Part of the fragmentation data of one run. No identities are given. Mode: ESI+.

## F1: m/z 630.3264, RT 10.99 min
strong (>30%): 83.049 247.133
medium (5-30%): 307.154 248.137 324.180 84.052
weak (<5%): 209.082

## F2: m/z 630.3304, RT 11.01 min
strong (>30%): 83.049 247.133
medium (5-30%): 307.153 248.135 324.178
weak (<5%): 84.052 324.235 308.159 249.142

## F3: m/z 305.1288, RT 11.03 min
strong (>30%): 83.049 149.095
medium (5-30%): 247.134 121.103 131.083
weak (<5%): 191.069 84.052 109.067 159.085 147.086 145.067 135.077 121.061 183.113 159.112 119.083 150.101 245.116 107.085 209.087 163.077 229.124 151.072 109.099 91.057 143.085 93.071 133.105 201.135 117.072 163.128 185.091 97.031 77.046

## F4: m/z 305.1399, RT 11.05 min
strong (>30%): 149.095 83.050
medium (5-30%): 247.132 145.064 135.079 119.081 79.052 149.056 121.068 105.068 93.070 155.083 147.079 163.073 151.083
weak (<5%): 67.052 131.084 159.118 191.070 107.085 81.084 111.044 243.117 183.113 73.031 173.060 151.144 103.039 191.112 245.112 199.110 219.156 150.103 187.118 117.077 173.139

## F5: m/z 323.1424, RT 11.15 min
strong (>30%): 83.050 149.096
medium (5-30%): 247.137 245.121 84.051 150.096 163.106 209.084 105.073 147.082 145.064
weak (<5%): 229.119 123.050 187.070 121.141 203.105 149.063 162.112 201.125 151.094 127.034 187.110 191.069 121.063 145.106 109.064 135.082 107.094

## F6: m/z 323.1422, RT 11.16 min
strong (>30%): 83.049 149.096
medium (5-30%): 247.129 245.120 203.110 263.124 150.098 95.082 93.066 199.116 135.082 175.110 163.113 209.084 171.114 191.072
weak (<5%): 159.081 125.098 171.076 107.050 248.138 105.070 157.108 179.070 229.123 97.030 201.132 121.068 163.071 143.081 84.053 79.056 161.096 107.089 111.044 183.125

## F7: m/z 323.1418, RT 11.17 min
strong (>30%): 83.049 149.096
medium (5-30%): 247.135 245.117 163.111 84.053 121.063 199.106 203.114 147.080 95.085 123.090 81.069
weak (<5%): 119.085 111.049 133.064 143.085 93.069 121.103 135.079 248.129 95.052 153.096 201.123 107.085 191.066 105.071 159.118 107.050 139.019 159.076 205.051 136.089 162.092 189.047 173.053

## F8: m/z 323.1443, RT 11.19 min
strong (>30%): 83.049 149.097
medium (5-30%): 247.131 163.114 245.120 203.106 159.084 175.115 187.103 199.106 263.119 91.054 121.066 205.124 107.085 93.071 217.130 125.094 145.069 205.081 205.154 189.098 163.073 183.130 246.117 165.073 150.104
weak (<5%): 105.072 161.063 147.047 147.092 185.091 179.063 171.107 117.071 219.132

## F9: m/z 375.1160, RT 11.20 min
strong (>30%): 83.050
medium (5-30%): 315.108 297.086 217.030 277.051 123.046 215.093 199.013 181.050 278.050
weak (<5%): 219.019 201.012 163.040 243.102 298.093 111.054 149.097 91.056 139.039 140.044 84.054 149.000 109.035 235.045

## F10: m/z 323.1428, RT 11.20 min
strong (>30%): 83.049 149.097
medium (5-30%): 247.134 245.118 121.062 150.107 263.127 163.111 97.029 147.098 199.107 191.071 203.109 145.061 95.096 149.064 84.054 157.095 85.062 105.070
weak (<5%): 163.071 143.084 159.080 164.115 187.112 217.168 249.085 87.015 137.093 147.159 81.033 93.071 123.082 125.127

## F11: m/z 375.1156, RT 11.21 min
strong (>30%): 83.050
medium (5-30%): 315.097 277.047 217.028 297.092 162.105 149.097 199.020 171.017 84.051 279.044 235.038 299.102
weak (<5%): 155.026 109.099 61.028 303.141 316.094 109.063 121.067 133.119 243.100 204.119 157.005 124.061 175.110 317.099 97.027 163.036 278.056 105.078 137.060

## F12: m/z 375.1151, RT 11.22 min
strong (>30%): 83.049
medium (5-30%): 277.051 315.096 217.026 149.096 235.036 171.026
weak (<5%): 317.101 297.087 219.023 162.105 84.054 163.036 81.032 199.019 91.053 279.047 163.109 155.027 299.097 197.093 237.037 173.021 316.101 69.073 167.990 231.045 278.054 218.029 181.044 157.025

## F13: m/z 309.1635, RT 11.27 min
strong (>30%): 83.049 149.096
medium (5-30%): 151.076 105.069 119.083 209.086 133.067 107.086 147.094 193.079 121.118 249.149 145.100 95.046 120.085 151.139
weak (<5%): 154.075 250.189

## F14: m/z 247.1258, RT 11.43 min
strong (>30%): 83.049 149.096
medium (5-30%): 91.054 105.070 117.070 107.085 93.070 150.102 121.065 131.085 119.086 79.054 84.054 109.066
weak (<5%): 145.066 159.079 67.054 97.031 135.082 145.099 77.038 168.094 155.086 159.116 81.070 132.090 143.085 141.068 149.060 129.072 128.059 183.118 187.107 147.079 69.033 95.050

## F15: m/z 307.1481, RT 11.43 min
strong (>30%): 149.096 83.049
medium (5-30%): 247.134 150.101 119.086 145.064 105.069
weak (<5%): 163.074 107.085 147.081 135.080 159.081 121.065 84.053 131.086 93.070 91.054 97.028 201.128 183.117 149.059 191.070 117.070 159.118 248.137 109.065 173.132 229.124 209.081 145.099 187.073 121.101 163.110

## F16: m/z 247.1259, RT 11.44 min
strong (>30%): 83.049 149.097
medium (5-30%): 91.054 105.070 93.070 117.070 107.085 150.099 79.053 131.086 121.065 119.085 109.064 84.053 135.081 145.065
weak (<5%): 77.039 143.085 107.049 132.093 159.078 129.072 67.054 149.061 81.069 136.088 141.071 95.049 97.029 147.079 145.100 168.094 121.101 115.053 142.077 155.087

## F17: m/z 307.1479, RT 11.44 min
strong (>30%): 149.096 83.049
medium (5-30%): 247.133 150.100 145.065
weak (<5%): 147.082 105.070 107.085 131.085 84.052 93.069 163.076 201.128 135.081 191.070 159.081 121.065 117.070 119.087 91.054 183.119 97.029 248.135 143.085 121.100 209.081 173.132 159.117 109.065 163.110 187.074

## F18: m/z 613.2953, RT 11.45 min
strong (>30%): 247.133
medium (5-30%): 307.154 248.137 209.081 83.049 149.097 191.070 229.123
weak (<5%): 265.145 308.158 201.127

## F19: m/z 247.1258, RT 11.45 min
strong (>30%): 83.049 149.096
medium (5-30%): 91.054 105.070 107.085 117.069 93.070 150.100 79.053 131.086 109.064 119.085 145.065 121.066 135.080 159.081
weak (<5%): 129.069 84.054 77.038 67.054 155.084 132.091 147.081 69.033 97.029 145.100 159.115 81.070 143.086 141.072 107.048 121.101 183.118 128.063 115.055 168.096

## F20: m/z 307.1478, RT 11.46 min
strong (>30%): 149.096 83.049
medium (5-30%): 247.134 150.100 145.066
weak (<5%): 107.086 119.086 147.081 131.085 93.070 105.070 84.053 159.080 135.080 91.055 149.061 191.070 117.069 201.129 163.076 121.066 159.115 248.137 183.116 97.029 121.100 79.054 163.110 209.083 173.131 109.065 229.122

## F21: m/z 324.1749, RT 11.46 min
strong (>30%): 149.096 83.049 247.133
medium (5-30%): 150.100 248.137 191.070 147.081 209.082
weak (<5%): 201.130 84.052 145.065 159.081 163.078 119.086 183.118 135.080 159.116 121.103 105.071 229.125 121.065 107.085 131.085 173.133 93.071 187.111 187.077 173.059 265.143

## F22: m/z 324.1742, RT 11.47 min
strong (>30%): 149.096 83.049 247.133
medium (5-30%): 150.100 248.134 191.071 147.081 209.080 201.128 145.064
weak (<5%): 84.052 163.076 119.086 135.080 121.064 229.123 173.133 131.086 105.070 159.080 183.117 149.061 93.070 159.115 187.075 97.028 163.111 143.086 107.086 173.058

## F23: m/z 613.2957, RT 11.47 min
strong (>30%): 247.133
medium (5-30%): 307.155 248.136 209.081 149.096 83.049 191.070
weak (<5%): 229.121 265.143 308.158 201.126

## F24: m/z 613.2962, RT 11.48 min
strong (>30%): 247.133
medium (5-30%): 307.154 248.137 209.081 149.096 83.049 191.070 229.123
weak (<5%): 265.144 308.157 147.081

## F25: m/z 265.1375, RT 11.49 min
strong (>30%): 83.049 81.032
medium (5-30%): 149.097 127.040 105.066 93.072 201.126 117.072 97.027 109.034 150.103 173.105 173.065
weak (<5%): 128.038 159.077 149.056 163.071 84.052 94.035 69.033 111.064 91.058 204.147 144.101 132.103 147.082 95.056 119.083 79.055 105.030 107.091 145.067 147.056 247.171

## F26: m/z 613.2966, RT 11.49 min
strong (>30%): 247.133
medium (5-30%): 307.154 248.136 209.081 149.096 83.049 191.070 229.123
weak (<5%): 265.144 308.157 147.081

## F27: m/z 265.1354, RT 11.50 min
strong (>30%): 83.049 81.035
medium (5-30%): 149.095 81.069 93.071 117.068 135.079 163.114 127.041 155.114 119.084 105.070 159.081 187.112
weak (<5%): 121.067 44.915 147.078 133.068 149.055 174.134 143.038 133.091 145.107 169.100 247.132 97.031 79.064 188.149 84.063 109.112 131.089 146.075 150.102 156.105

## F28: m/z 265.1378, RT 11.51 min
strong (>30%): 83.049 81.032
medium (5-30%): 149.097 127.039 107.083 84.052 135.078 163.106 93.071 145.063
weak (<5%): 81.070 105.068 125.102 150.096 107.047 159.118 91.054 97.029 167.069 163.076 156.091 168.093 201.160 117.071 95.084 82.037

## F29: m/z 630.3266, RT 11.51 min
strong (>30%): 247.133 307.155
medium (5-30%): 209.082 248.137 83.049 308.156 324.183 191.073
weak (<5%): 229.124 149.097 265.146 210.085 251.090

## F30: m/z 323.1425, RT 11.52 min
strong (>30%): 149.096 83.049 247.133
medium (5-30%): 209.081 150.101 248.135 147.082 201.128
weak (<5%): 149.061 135.080 145.065 159.080 119.085 191.071 173.130 163.077 159.115 105.071 84.053 131.085 93.070 229.123 187.076 187.112 121.065 97.029 265.142 107.086 117.070 121.098 183.117 173.058

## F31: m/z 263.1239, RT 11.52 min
strong (>30%): 83.050 81.034
medium (5-30%): 149.099 127.042 131.087 145.066 159.079 163.074
weak (<5%): 67.028 139.077 162.065 93.072 119.084 147.083 136.103 135.125 135.080 197.059

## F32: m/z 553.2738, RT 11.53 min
strong (>30%): 247.134 83.050
medium (5-30%): 248.135 147.080 209.081 149.096 307.152 229.123 149.056
weak (<5%): 191.078 84.054 201.127 150.100 163.078 230.135 210.102 308.142 265.145 107.084 249.185 440.023 151.039 167.075 309.105

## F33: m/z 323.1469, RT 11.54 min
strong (>30%): 83.049 149.096 247.133
medium (5-30%): 209.081 149.061 150.101 191.073 163.076 147.081 201.128
weak (<5%): 121.064 229.122 84.052 248.137 145.066 183.117 135.080 119.087 159.115 173.134 105.070 187.075 159.079 131.083 107.086 97.029

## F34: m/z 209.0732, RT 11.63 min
strong (>30%): 91.056 145.064 117.070 119.084 79.055 121.065 93.070 107.084 105.070
medium (5-30%): 115.055 163.079 107.050 149.059 81.033 67.055 129.073 135.082 95.048 83.051 69.033 132.057 77.038 111.046 147.079 103.055 116.058 109.063 104.059 97.028 71.049 106.072 118.073 92.056 146.066 65.042 191.070

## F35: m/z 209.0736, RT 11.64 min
strong (>30%): 91.055 117.069 145.065 107.087 115.056
medium (5-30%): 121.066 119.084 79.054 77.038 105.071 103.055 93.068 135.080 163.076 67.054 149.056 81.036 146.068 147.078 97.027 132.054 111.046 116.057 118.080 196.083 131.047 107.047 109.025 125.017 81.069 71.048 155.061
weak (<5%): 69.034 95.086 92.057 120.089

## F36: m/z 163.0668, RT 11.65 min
strong (>30%): 91.054 79.052
medium (5-30%): 115.056 117.071 119.088 105.071 77.037 145.061 78.046 107.087 103.059 65.038 108.086 118.076 68.993 92.070 135.080 155.076 115.101
weak (<5%): 81.031

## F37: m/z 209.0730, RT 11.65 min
strong (>30%): 91.054 145.065 117.071 79.056
medium (5-30%): 119.085 121.065 107.085 135.084 105.071 115.054 111.043 93.071 83.050 149.061 147.081 77.041 107.047 163.074 81.033 173.063 181.069 146.069 97.042 69.032 67.054 104.059 116.062 83.013 105.046 95.046 81.077 85.025 191.071 133.071 119.053 92.058

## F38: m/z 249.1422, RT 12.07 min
strong (>30%): 83.049
medium (5-30%): 111.044 149.096 93.069 81.070 107.085 119.086 79.053 105.070 91.056 147.082 85.066 67.056 95.052 129.072 109.082 120.090 132.089
weak (<5%): 99.107 165.093 123.080 77.038 121.060 157.095 117.065 157.062 71.059 150.108 151.076 143.075 107.906 110.070 131.085 137.095

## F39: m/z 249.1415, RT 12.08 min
strong (>30%): 83.050
medium (5-30%): 149.096 105.072 111.046 119.088 151.075 93.068 147.077 107.086 109.064 91.052 95.049 67.055 79.056 121.065 112.050
weak (<5%): 84.052 95.084 145.101 187.112 175.074 81.072 133.064 85.065 131.091 193.094 78.044 189.167 117.067 71.014 95.010 173.122 129.069 109.099 121.100 128.061

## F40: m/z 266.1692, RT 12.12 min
strong (>30%): 83.049
medium (5-30%): 111.043 119.085 147.082 93.071 193.085 91.055 95.050 149.100 105.075 109.067 121.100 175.071
weak (<5%): 95.085 84.051 67.053 137.096 85.067 94.074 79.051 107.085 135.078 145.100 109.098 119.045 81.073 57.073 116.082 185.127 213.127 125.060 77.038 175.144

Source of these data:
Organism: Eremophila yinnetharrensis
Acquired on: micrOTOF-Q II
Material: leaf extract
Setting: eremean
Phylogenetic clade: h10
Study: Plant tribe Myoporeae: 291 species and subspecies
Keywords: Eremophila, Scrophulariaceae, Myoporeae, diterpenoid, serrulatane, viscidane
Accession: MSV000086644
